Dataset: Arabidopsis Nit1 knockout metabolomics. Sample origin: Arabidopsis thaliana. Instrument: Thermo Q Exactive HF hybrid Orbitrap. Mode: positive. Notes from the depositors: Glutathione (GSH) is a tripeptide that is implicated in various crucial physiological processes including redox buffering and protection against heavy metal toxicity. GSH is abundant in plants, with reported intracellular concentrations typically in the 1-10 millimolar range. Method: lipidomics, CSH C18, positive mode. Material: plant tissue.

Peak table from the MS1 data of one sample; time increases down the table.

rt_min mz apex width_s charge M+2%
11.67 181.171 3.4e6 5 2 -
11.67 731.660 3.4e6 6 1 -
11.67 707.672 2.3e6 5 1 20
11.67 181.176 2.2e6 5 2 -
11.67 203.180 2.2e6 5 - -
11.67 219.211 2.0e6 4 1 -
11.67 233.227 1.9e6 4 1 -
11.67 181.422 1.8e6 5 - -
11.67 247.242 1.3e6 5 - -
11.67 181.427 1.1e6 5 - -
11.67 378.181 1.1e6 4 - -
11.67 285.258 1.1e6 5 - -
11.67 725.625 1.0e6 4 - -
11.67 299.274 8.1e5 3 - -
11.67 751.708 7.8e5 3 - -
11.67 145.101 7.0e5 3 - -
11.67 241.195 6.5e5 3 - -
11.67 159.117 5.4e5 4 - -
11.67 752.724 5.1e5 2 - -
11.67 148.120 4.8e5 3 - -
11.68 214.101 1.2e6 6 - -
11.68 304.208 8.5e5 5 - -
11.69 243.211 3.9e6 5 - -
11.69 147.117 3.3e6 5 - -
11.69 372.361 3.1e6 5 - -
11.69 135.117 2.8e6 5 - -
11.69 149.133 2.0e6 5 - -
11.69 259.242 1.6e6 5 - -
11.69 229.195 1.3e6 5 - -
11.69 133.101 1.3e6 5 - -
11.69 217.195 1.2e6 5 - -
11.69 938.870 1.1e6 6 - -
11.69 745.627 1.0e6 4 - -
11.69 162.136 7.8e5 3 - -
11.69 163.148 6.9e5 5 - -
11.69 447.348 5.8e5 4 - -
11.69 260.246 5.3e5 3 - -
11.69 131.086 4.8e5 5 - -
11.70 205.195 1.1e6 5 - -
11.71 837.826 1.2e6 4 - -
11.71 812.580 8.2e5 4 1 -
11.71 406.794 6.3e5 4 - -
11.72 214.102 1.4e6 6 - -
11.72 214.074 6.1e5 5 - -
11.74 836.823 1.9e6 4 - -
11.74 912.855 3.7e6 3 1 -
11.74 613.571 1.7e6 3 1 -
11.74 931.826 1.4e6 3 1 -
11.74 891.794 8.6e5 3 1 -
11.74 957.841 6.4e5 3 1 -
11.74 917.810 4.5e5 2 - -
11.76 999.830 1.3e6 5 1 31
11.76 477.446 1.0e6 4 1 -
11.76 409.384 7.1e5 4 1 -
11.76 167.034 6.8e5 5 - -
11.76 217.195 6.1e5 5 - -
11.76 1041.816 5.7e5 4 1 55
11.77 698.661 4.7e6 4 1 16
11.77 244.721 1.7e6 4 2 -
11.77 1005.915 1.6e6 5 1 39
11.77 244.972 1.2e6 4 - -
11.77 244.729 9.9e5 4 - -
11.77 341.321 8.7e5 4 1 -
11.77 1048.982 8.0e5 3 1 47
11.77 244.980 7.8e5 4 - -
11.77 381.352 6.6e5 4 1 -
11.77 463.430 5.4e5 3 1 -
11.77 531.493 5.3e5 4 - -
11.77 191.180 4.7e5 4 - -
11.77 327.305 5.6e5 5 1 -
11.78 144.175 8.1e5 14 1 -
11.80 392.779 1.4e6 3 2 -
11.80 784.550 2.1e6 4 1 15
11.80 619.619 2.0e6 3 1 12
11.80 545.509 1.3e6 3 1 -
11.80 1004.918 8.5e5 3 - -
11.81 919.825 1.8e6 3 1 23
11.81 986.913 1.6e6 3 1 25
11.81 874.838 1.1e6 3 1 32
11.81 226.952 5.9e5 15 - -
11.82 216.923 6.0e5 4 - -
11.83 214.071 4.7e5 7 - -
11.83 214.032 4.3e5 5 - -
11.84 960.897 2.4e6 5 1 25
11.84 908.866 8.7e5 2 1 11
11.84 934.881 8.5e5 3 1 -
11.84 965.853 7.1e5 4 1 -
11.84 1012.928 4.9e5 3 1 32
11.85 413.267 2.2e6 10 1 -
11.85 279.153 9.0e5 4 1 -
11.85 971.857 7.3e5 3 1 35
11.86 141.001 4.7e6 65 1 -
11.86 214.102 1.4e6 15 - -
11.86 324.217 5.4e5 7 - -
11.88 1018.934 4.9e5 4 1 16
11.89 214.074 6.0e5 8 - -
11.90 749.697 3.8e6 3 1 17
11.90 824.823 2.8e6 3 1 21
11.90 850.839 1.7e6 3 1 21
11.90 766.724 1.5e6 3 1 12
11.90 551.556 9.9e5 3 1 -
11.90 945.841 5.9e5 4 1 -
11.90 261.232 5.9e5 3 2 -
11.90 1071.960 5.9e5 3 1 -
11.90 261.483 5.2e5 3 - -
11.90 914.870 4.2e6 6 1 -
11.90 613.572 1.1e6 3 - -
11.90 614.575 6.9e5 3 - -
11.90 1065.878 5.9e5 3 1 32
11.90 840.613 4.6e5 3 1 -
11.90 630.598 4.5e5 3 1 -
11.92 876.854 4.8e5 3 1 -
11.93 130.161 7.3e5 12 - -
11.94 1127.063 1.9e6 2 1 47
11.94 323.197 4.9e5 10 - -
11.95 812.582 5.2e5 2 1 -
11.95 392.779 4.9e5 2 2 -
11.95 406.794 4.8e5 2 - -
11.96 890.871 9.4e5 3 1 -
11.96 784.550 6.7e5 3 1 -
11.97 864.854 1.5e6 3 1 26
11.97 217.195 1.1e6 3 - -
11.97 341.321 1.1e6 3 1 -
11.97 259.242 9.3e5 2 - -
11.97 189.164 8.2e5 3 - -
11.97 191.180 6.1e5 3 - -
11.97 531.493 6.0e5 3 1 -
11.97 463.430 5.8e5 3 1 -
11.97 273.258 5.4e5 4 - -
11.97 205.195 5.0e5 2 - -
11.97 177.164 4.6e5 2 - -
11.97 421.383 4.6e5 2 - -
11.97 231.211 4.5e5 3 - -
11.98 619.619 4.4e6 3 1 11
11.98 1006.936 4.4e6 2 1 32
11.98 985.873 4.3e6 3 1 29
11.98 238.721 1.4e6 3 2 -
11.98 921.841 1.2e6 2 1 26
11.98 477.446 1.1e6 3 1 -
11.98 238.972 9.6e5 3 - -
11.98 636.645 9.2e5 3 1 -
11.98 327.305 8.7e5 3 1 -
11.98 1017.789 8.6e5 2 2 -
11.98 238.729 8.1e5 3 - -
11.98 149.133 7.7e5 3 - -
11.98 409.384 7.7e5 3 - -
11.98 245.225 7.4e5 3 - -
11.98 381.352 6.5e5 3 1 -
11.98 415.430 5.5e5 2 - -
11.98 245.475 5.4e5 3 - -
11.98 163.148 5.3e5 2 - -
11.98 599.556 5.3e5 3 1 -
11.98 238.979 5.3e5 3 - -
11.98 203.180 5.2e5 3 - -
11.98 353.321 4.9e5 2 - -
11.98 395.368 4.9e5 3 1 -
11.98 285.258 4.8e5 3 - -
11.98 608.672 4.3e5 2 - -
12.00 988.305 5.3e5 1 - -
12.01 279.153 1.1e6 4 - -
12.01 545.509 8.2e5 5 1 -
12.01 434.826 5.5e5 3 2 -
12.01 1020.949 2.7e6 2 1 34
12.01 214.080 2.0e6 51 - -
12.01 904.885 1.1e6 3 1 -
12.01 988.928 8.1e5 3 1 -
12.01 868.645 6.4e5 3 1 -
12.01 962.913 4.7e5 2 1 -
12.02 1054.298 6.2e5 2 - -
12.02 1014.944 5.4e5 3 1 -
12.03 1051.920 4.2e6 2 1 38
12.03 131.163 2.9e6 2 - -
12.03 766.724 2.7e6 2 1 23
12.03 1054.798 1.4e6 2 2 -
12.03 261.736 8.9e5 2 2 -
12.03 1073.979 7.9e5 3 1 30
12.03 261.987 7.5e5 2 - -
12.03 261.745 4.8e5 2 - -
12.03 395.368 4.7e5 2 - -
12.03 1117.043 4.5e5 2 - -
12.04 968.918 1.3e6 4 1 28
12.04 1025.316 8.3e5 1 2 -
12.04 687.681 7.2e5 3 1 -
12.04 902.870 4.7e5 3 1 -
12.04 214.032 4.3e5 10 - -
12.05 878.870 1.0e6 3 1 -
12.06 1091.308 2.3e6 2 - -
12.06 214.099 9.4e5 2 - -
12.06 551.556 6.3e5 2 1 -
12.07 1062.325 1.8e6 2 2 -
12.07 852.854 8.6e5 2 1 -
12.07 397.383 6.0e5 3 - -
12.07 414.270 4.2e5 2 - -
12.07 1113.011 3.6e6 2 1 36
12.07 1034.965 6.7e5 3 1 71
12.07 980.938 4.5e5 2 - -
12.08 1013.904 2.5e6 2 1 26
12.09 1128.317 2.5e6 2 2 -
12.09 1099.834 1.7e6 2 2 -
12.09 448.841 8.0e5 2 2 -
12.09 477.446 4.7e5 4 - -
12.09 409.383 4.7e5 5 - -
12.09 149.133 4.7e5 4 - -
12.09 429.373 4.6e5 2 - -
12.10 698.661 3.4e6 3 1 13
12.10 987.888 2.5e6 2 1 -
12.10 636.645 1.4e6 2 1 9
12.10 896.675 1.1e6 3 1 -
12.10 897.841 9.1e5 2 1 -
12.10 613.572 8.2e5 3 1 -
12.10 327.305 6.7e5 4 1 -
12.10 217.195 5.9e5 4 - -
12.10 259.242 5.4e5 4 - -
12.10 189.164 4.8e5 3 - -
12.10 341.321 4.7e5 4 - -
12.10 285.258 4.4e5 3 - -
12.10 191.180 4.4e5 4 - -
12.10 381.352 4.3e5 3 - -
12.10 868.644 4.3e5 2 - -
12.11 1165.326 2.8e6 2 2 -
12.11 1135.843 1.1e6 1 2 -
12.11 545.509 6.5e5 4 1 -
12.12 1053.936 1.2e6 3 1 35
12.12 304.209 4.7e5 2 - -
12.12 766.724 2.7e6 2 1 17
12.12 1074.996 1.1e6 3 1 -
12.12 255.736 5.3e5 2 - -
12.12 395.368 4.6e5 4 - -
12.13 1027.919 2.4e6 2 1 28
12.13 687.682 2.1e6 2 1 16
12.13 932.917 1.4e6 2 1 -
12.13 1172.853 1.1e6 2 2 -
12.13 445.368 9.8e5 10 - -
12.13 543.493 8.5e5 5 - -
12.13 704.708 7.4e5 2 1 -
12.13 958.932 6.7e5 2 1 -
12.13 989.904 6.5e5 2 1 -
12.15 535.431 1.6e6 3 1 -
12.15 930.902 5.4e5 3 1 -
12.15 462.857 4.8e5 2 - -
12.15 924.707 4.7e5 2 1 -
12.15 896.676 6.5e5 2 1 -
12.15 1062.995 5.2e5 2 1 -
12.16 1036.981 4.4e6 2 1 33
12.16 996.949 1.3e6 2 1 38
12.16 613.572 7.5e5 4 - -
12.16 448.841 7.0e5 3 - -
12.17 698.662 4.8e5 3 1 -
12.18 970.933 3.9e6 3 1 23
12.18 619.619 1.8e6 2 1 -
12.18 681.635 1.7e6 3 1 -
12.18 1081.967 1.2e6 2 1 -
12.18 132.138 7.9e5 30 - -
12.18 397.384 7.3e5 3 - -
12.18 1015.920 6.9e5 2 - -
12.18 636.646 5.4e5 2 1 -
12.18 446.372 4.3e5 2 - -
12.19 749.697 2.4e6 2 1 -
12.19 479.393 1.6e6 39 - -
12.19 766.724 1.0e6 2 1 21
12.19 545.510 5.5e5 3 1 -
12.20 214.102 1.7e6 13 - -
12.20 1055.952 6.6e5 4 1 -
12.20 687.682 2.3e6 2 1 -
12.20 704.708 9.5e5 2 1 -
12.20 958.933 6.1e5 2 1 -
12.20 965.905 4.8e5 2 - -
12.21 1091.028 2.6e6 2 1 37
12.21 1117.043 1.5e6 2 1 42
12.23 232.120 1.6e6 63 - -
12.23 130.162 6.6e5 14 - -
12.23 279.174 4.6e5 5 - -
12.24 998.964 4.6e6 2 1 26
12.24 1065.012 1.4e6 2 1 -
12.24 974.964 7.1e5 2 1 -
12.24 682.638 5.7e5 2 - -
12.25 948.948 1.2e6 2 1 -
12.25 1105.043 1.1e6 2 1 -
12.26 1079.027 4.0e6 2 1 37
12.26 1014.996 3.4e6 2 1 25
12.26 687.681 8.1e5 2 1 -
12.27 988.980 2.2e6 2 1 25
12.27 211.194 1.6e6 26 1 -
12.27 279.153 1.1e6 3 - -
12.27 1119.058 9.6e5 2 1 -
12.27 397.383 6.6e5 3 1 -
12.27 381.284 5.1e5 34 - -
12.27 1146.076 5.0e5 2 - -
12.28 850.618 1.4e6 2 1 -
12.28 492.405 1.1e6 41 - -
12.28 1055.026 1.0e6 2 1 -
12.28 613.572 9.8e5 3 1 -
12.28 1093.043 4.6e5 2 1 -
12.28 214.074 7.3e5 49 - -
12.29 698.661 8.0e5 2 - -
12.29 1071.982 7.0e5 2 1 -
12.30 225.210 1.1e6 35 - -
12.30 976.982 6.2e5 1 - -
12.30 1133.074 5.5e5 2 - -
12.31 1107.059 1.9e6 2 1 34
12.32 1081.042 5.5e5 2 1 -
12.33 367.336 9.1e5 2 - -
12.33 1121.074 4.5e5 2 - -
12.33 149.030 4.3e5 3 - -
12.33 850.619 4.2e5 2 - -
12.34 681.635 2.5e6 3 1 16
12.34 1055.028 1.5e6 2 1 45
12.34 1100.014 8.6e5 2 1 30
12.34 964.980 5.6e5 2 - -
12.34 121.782 5.3e5 2 - -
12.34 1077.053 5.0e5 2 1 -
12.34 698.661 1.1e6 2 1 -
12.34 121.671 5.8e5 2 - -
12.35 1135.089 4.5e6 2 1 35
12.36 380.280 2.0e6 39 - -
12.36 1005.011 1.5e6 2 1 -
12.36 213.191 7.0e5 33 - -
12.36 1110.076 6.4e5 2 - -
12.36 1109.073 5.5e5 3 - -
12.37 1049.961 3.9e6 2 1 30
12.37 659.635 3.4e6 2 1 -
12.37 1115.084 1.7e6 2 1 51
12.37 1083.058 1.2e6 2 1 39
12.38 304.213 4.4e5 3 - -
12.39 749.697 5.8e5 3 1 -
12.39 1033.043 2.1e6 2 1 30
12.39 619.619 4.5e5 3 1 -
12.40 144.175 1.2e6 44 1 -
12.40 1137.104 7.3e5 2 1 -
12.40 1073.074 6.4e5 2 1 -
12.40 149.017 4.7e5 8 - -
12.41 1177.136 6.1e5 1 1 -
12.42 1151.121 3.0e6 3 1 38
12.43 1191.152 1.5e6 2 1 47
12.43 1061.074 7.5e5 2 1 41
12.44 1102.109 1.1e6 2 1 -
12.44 1101.106 1.0e6 2 - -
12.45 130.161 8.6e5 13 - -
12.46 1179.151 1.0e6 2 1 40
12.46 149.017 6.0e5 4 - -
12.46 532.440 5.9e5 26 - -
12.46 163.133 2.0e6 142 - -
12.47 1089.105 5.2e5 2 1 -
12.50 131.163 4.3e6 2 - -
12.51 338.233 5.8e5 28 - -
12.51 265.144 5.0e5 28 - -
12.52 131.163 4.3e6 7 - -
12.52 338.342 6.9e5 26 1 -
12.53 478.390 4.7e6 49 - -
12.53 209.081 4.4e6 4 1 -
12.53 191.071 3.1e6 4 1 -
12.53 159.011 1.8e6 33 - -
12.53 167.034 1.3e6 6 - -
12.53 352.249 8.3e5 37 1 -
12.53 121.029 6.3e5 20 - -
12.55 435.322 4.8e5 16 - -
12.56 279.174 7.7e5 22 - -
12.58 369.352 4.5e5 3 - -
12.58 149.031 5.0e5 10 - -
12.59 279.178 7.9e5 33 - -
12.60 130.161 8.4e5 5 - -
12.60 233.113 6.2e5 52 - -
12.60 214.035 4.3e5 14 - -
12.63 277.911 5.7e5 16 - -
12.63 283.275 4.4e5 38 - -
12.66 132.138 1.0e6 31 1 -
12.68 413.267 3.6e6 12 1 5
12.68 236.072 3.3e6 24 - -
12.68 323.197 1.0e6 22 - -
12.70 342.869 4.3e5 3 - -
12.70 247.167 2.7e6 3 1 -
12.70 216.923 2.2e6 3 - -
12.70 156.113 1.9e6 15 1 -
12.70 158.964 9.7e5 3 - -
12.70 420.886 9.5e5 2 - -
12.70 352.898 9.2e5 3 - -
12.70 488.873 8.6e5 2 - -
12.70 129.102 8.2e5 26 - -
12.70 218.920 7.8e5 3 - -
12.70 556.860 5.3e5 2 - -
12.70 410.857 4.4e5 3 - -
12.71 430.914 2.3e6 2 - -
12.71 362.927 2.2e6 2 - -
12.71 317.115 2.1e6 3 1 7
12.71 498.902 1.2e6 2 - -
12.71 294.939 1.1e6 2 - -
12.71 566.890 8.4e5 2 - -
12.71 252.046 7.5e5 8 - -
12.71 429.241 5.1e5 2 - -
12.71 178.095 4.7e5 3 - -
12.72 242.121 2.2e6 3 1 -
12.72 258.098 1.5e6 6 1 11
12.73 300.145 2.9e6 4 - -
12.73 187.058 1.9e6 3 1 6
12.73 198.957 1.2e6 2 - -
12.73 200.074 1.1e6 5 - -
12.73 284.994 9.7e5 2 - -
12.73 146.165 7.1e5 2 - -
12.73 128.954 1.8e6 2 - -
12.73 164.921 8.5e5 3 - -
12.74 258.150 5.8e5 7 - -
12.75 362.927 1.1e6 4 - -
12.75 430.915 7.3e5 4 - -
12.76 294.940 5.9e5 5 - -
12.76 352.898 4.7e5 5 - -
